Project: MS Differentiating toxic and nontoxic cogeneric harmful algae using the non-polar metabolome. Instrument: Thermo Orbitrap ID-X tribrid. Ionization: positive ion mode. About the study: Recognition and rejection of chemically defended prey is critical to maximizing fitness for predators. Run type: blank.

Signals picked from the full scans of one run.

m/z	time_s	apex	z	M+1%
574.380	55	8.7e4	-	-
428.322	55	7.2e4	-	-
387.257	55	6.1e4	-	-
340.248	55	5.7e4	-	-
322.186	55	5.6e4	-	-
728.352	55	5.4e4	-	-
370.295	55	5.3e4	-	-
293.196	55	5.2e4	-	-
310.217	55	5.0e4	-	-
486.327	55	1.3e5	-	-
442.280	55	1.3e5	-	-
530.353	55	1.1e5	-	-
845.647	55	9.7e4	1	49
500.358	55	8.8e4	-	-
514.337	55	8.1e4	-	-
478.245	55	7.6e4	-	-
351.217	55	6.7e4	-	-
468.332	55	6.6e4	-	-
540.353	55	6.5e4	-	-
412.306	55	6.4e4	-	-
338.254	55	6.3e4	-	-
444.332	55	6.3e4	-	-
848.384	55	5.9e4	-	-
558.364	55	5.7e4	-	-
368.243	55	5.4e4	-	-
518.332	55	5.3e4	-	-
438.285	55	5.1e4	-	-
388.321	56	3.1e5	1	29
444.296	56	1.7e5	-	-
442.301	56	1.5e5	-	-
412.269	56	1.2e5	-	-
398.275	56	1.1e5	-	-
354.249	56	1.1e5	-	-
484.327	56	9.5e4	1	37
230.175	56	9.4e4	-	-
502.337	56	9.3e4	-	-
430.316	56	9.0e4	-	-
468.296	56	7.6e4	-	-
348.326	56	1.9e5	1	31
500.322	56	1.0e5	-	-
454.316	56	9.9e4	1	42
516.317	56	8.6e4	-	-
574.416	56	8.5e4	-	-
511.422	56	6.9e4	-	-
516.353	56	5.8e4	-	-
458.348	56	5.6e4	-	-
554.332	56	5.0e4	-	-
451.165	57	4.9e5	1	22
346.310	57	2.9e5	1	31
456.296	57	1.3e5	-	-
472.327	57	1.1e5	1	33
512.133	57	1.0e5	-	-
510.135	57	7.2e4	-	-
496.222	57	6.7e4	-	-
556.348	57	6.4e4	-	-
460.327	57	6.3e4	-	-
526.337	57	5.4e4	-	-
566.197	57	5.4e4	-	-
429.304	57	4.9e4	-	-
203.121	57	5.0e5	1	9
440.322	57	2.8e5	1	23
425.311	57	2.2e5	1	31
470.369	57	1.8e5	1	26
447.293	57	1.6e5	1	16
292.073	57	9.1e4	-	-
332.243	57	8.2e4	-	-
498.343	57	7.9e4	-	-
486.364	57	7.0e4	-	-
482.348	57	6.3e4	-	-
407.302	57	5.7e4	-	-
554.179	57	5.1e4	-	-
619.479	58	4.7e5	1	45
187.126	58	2.4e5	-	-
290.075	58	2.2e5	-	-
440.301	58	1.1e5	-	-
486.343	58	1.0e5	-	-
664.537	58	9.9e4	1	53
368.264	58	9.0e4	-	-
245.168	58	8.5e4	-	-
400.306	58	7.5e4	-	-
435.167	58	7.2e4	-	-
496.327	58	6.9e4	-	-
429.217	58	6.8e4	-	-
315.301	58	6.0e4	-	-
306.181	58	5.6e4	-	-
638.293	58	5.4e4	-	-
514.359	58	1.3e5	1	22
456.332	58	9.2e4	-	-
261.110	58	6.1e4	-	-
427.281	58	5.8e4	-	-
173.165	58	5.4e4	-	-
488.358	58	4.9e4	-	-
273.254	59	1.9e5	1	15
250.178	59	8.4e4	-	-
211.169	59	8.0e4	-	-
246.206	59	6.8e4	-	-
193.159	59	6.3e4	-	-
484.363	59	6.1e4	-	-
474.342	59	6.0e4	-	-
558.385	59	5.1e4	-	-
596.379	59	5.1e4	-	-
175.148	59	4.9e4	-	-
211.194	60	5.1e4	-	-
570.364	60	5.1e4	-	-
552.353	60	3.3e5	1	32
524.322	60	3.1e5	1	30
279.093	60	1.2e5	-	-
298.977	60	1.0e5	-	-
309.254	60	7.6e4	-	-
521.287	60	7.2e4	-	-
245.205	60	7.1e4	-	-
512.322	60	6.8e4	-	-
388.246	60	6.2e4	-	-
632.458	60	5.9e4	1	53
343.188	61	3.9e5	1	17
285.254	61	1.3e5	-	-
430.293	61	1.3e5	-	-
432.238	61	1.3e5	1	28
470.348	61	8.4e4	-	-
386.374	61	7.8e4	-	-
563.334	61	7.7e4	1	42
372.358	61	7.3e4	-	-
544.406	61	6.5e4	-	-
577.350	61	6.0e4	1	48
444.308	61	5.8e4	-	-
529.277	61	5.2e4	-	-
498.364	61	4.4e5	1	25
426.306	61	2.0e5	-	-
528.411	61	1.6e5	1	27
505.335	61	1.5e5	-	-
428.301	61	1.4e5	-	-
483.353	61	9.3e4	-	-
398.311	61	5.9e4	-	-
544.384	61	5.0e4	-	-
472.363	61	4.9e4	-	-
381.311	62	9.8e4	1	22
320.125	62	7.8e4	-	-
542.369	62	6.6e4	-	-
428.337	62	5.5e4	-	-
283.167	62	5.3e4	-	-
415.270	62	1.6e5	1	21
328.166	62	1.6e5	-	-
429.286	62	1.5e5	1	25
358.231	62	1.2e5	-	-
281.253	62	8.7e4	-	-
572.400	63	1.7e5	1	34
373.303	63	9.5e4	-	-
340.212	64	1.2e5	-	-
414.321	64	5.7e4	-	-
690.500	64	5.4e4	-	-
646.474	64	5.1e4	-	-
449.349	65	3.4e5	1	22
478.378	65	1.7e5	1	22
491.395	65	1.4e5	1	28
838.616	65	1.3e5	1	50
852.632	65	1.3e5	1	49
394.283	65	8.9e4	-	-
317.161	65	8.2e4	-	-
422.314	65	5.3e4	-	-
528.389	65	5.0e4	-	-
285.290	65	3.4e5	1	20
778.516	65	1.5e5	1	43
602.447	65	6.6e4	-	-
225.196	66	5.1e5	1	16
556.406	66	4.4e5	1	30
346.222	66	2.6e5	1	21
734.490	66	2.5e5	1	43
415.246	66	1.6e5	1	26
318.191	66	1.4e5	-	-
240.232	66	1.3e5	-	-
502.350	66	1.3e5	-	-
586.452	66	1.2e5	1	39
228.269	66	1.2e5	-	-
822.542	66	7.5e4	-	-
456.353	66	7.2e4	-	-
301.165	66	6.5e4	-	-
460.303	66	5.2e4	-	-
290.296	66	5.1e4	-	-
690.463	66	4.5e5	1	40
490.301	66	3.9e5	1	30
484.348	66	2.2e5	1	24
563.376	66	1.4e5	1	25
462.270	66	1.3e5	-	-
467.225	66	1.3e5	-	-
376.357	66	8.9e4	-	-
458.288	66	7.8e4	-	-
215.158	66	7.1e4	-	-
532.348	66	5.1e4	-	-
319.093	67	2.1e5	-	-
586.416	67	1.1e5	-	-
674.469	67	7.6e4	-	-
354.261	67	6.8e4	-	-
186.222	67	6.2e4	-	-
413.230	67	5.8e4	-	-
454.338	67	4.0e5	1	23
498.364	67	3.3e5	-	-
171.138	67	2.1e5	-	-
630.442	67	2.1e5	1	34
485.268	67	1.8e5	-	-
387.235	67	1.7e5	-	-
